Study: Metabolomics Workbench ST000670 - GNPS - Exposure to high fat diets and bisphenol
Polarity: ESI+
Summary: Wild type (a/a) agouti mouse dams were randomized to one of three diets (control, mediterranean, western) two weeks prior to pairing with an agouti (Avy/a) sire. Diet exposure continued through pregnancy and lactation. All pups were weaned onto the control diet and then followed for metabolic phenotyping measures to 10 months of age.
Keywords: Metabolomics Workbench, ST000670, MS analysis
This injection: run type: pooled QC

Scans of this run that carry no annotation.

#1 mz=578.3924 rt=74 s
520.3406/100  547.3487/86  546.3469/57  184.0722/53  578.3966/14  186.0769/10  185.0759/9  566.3236/7
528.3407/7  529.3400/5

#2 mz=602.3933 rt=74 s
544.3405/100  184.0728/34  520.3393/24  602.3920/12  546.3459/10  547.3507/10  526.3292/5  566.3292/3
104.1056/2  502.3312/2

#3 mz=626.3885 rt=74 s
544.3403/100  568.3411/55  184.0727/30  520.3390/11  626.3939/8  602.3921/7  547.3439/6  546.3471/5
526.3328/5  550.3289/3

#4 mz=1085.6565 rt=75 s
1063.6757/100  1085.6570/63  544.3389/12  520.3401/11  566.3243/5  542.3224/4  184.0729/2

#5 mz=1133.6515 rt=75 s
1087.6747/100  1133.6582/32  544.3399/23  568.3400/5  520.3401/3  590.3220/3  184.0731/2  566.3217/2
1088.6758/2

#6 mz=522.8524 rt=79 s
184.0732/100  185.0760/27  186.0770/23  504.3370/20  520.3400/17  104.1069/12  502.3302/10  124.9997/10
505.3389/9  105.1102/4

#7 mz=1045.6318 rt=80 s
544.3399/100  1045.6260/73  520.3400/64  522.3444/9  523.3478/6  184.0725/5  526.3314/3  568.3397/3

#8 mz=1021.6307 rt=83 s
520.3405/100  1021.6261/48  544.3403/36  184.0733/13  526.3295/4  502.3288/2

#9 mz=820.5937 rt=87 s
820.6020/100  558.2957/36  635.3876/11  499.2220/8  133.0856/2  542.3188/2  177.1119/2  803.5799/2

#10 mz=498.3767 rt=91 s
184.0729/100  185.0761/45  186.0771/35  480.3350/13  124.9993/5

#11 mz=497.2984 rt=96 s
184.0735/100  479.3344/39  185.0765/26  104.1079/17  124.9999/7  105.1109/5  314.2774/5  495.7530/4
86.0977/3  478.3288/3

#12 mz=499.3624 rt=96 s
184.0736/100  497.3447/59  185.0767/33  479.3341/25  186.0778/10  124.9995/9  481.3401/9  314.2769/8
104.1074/4  313.2747/3
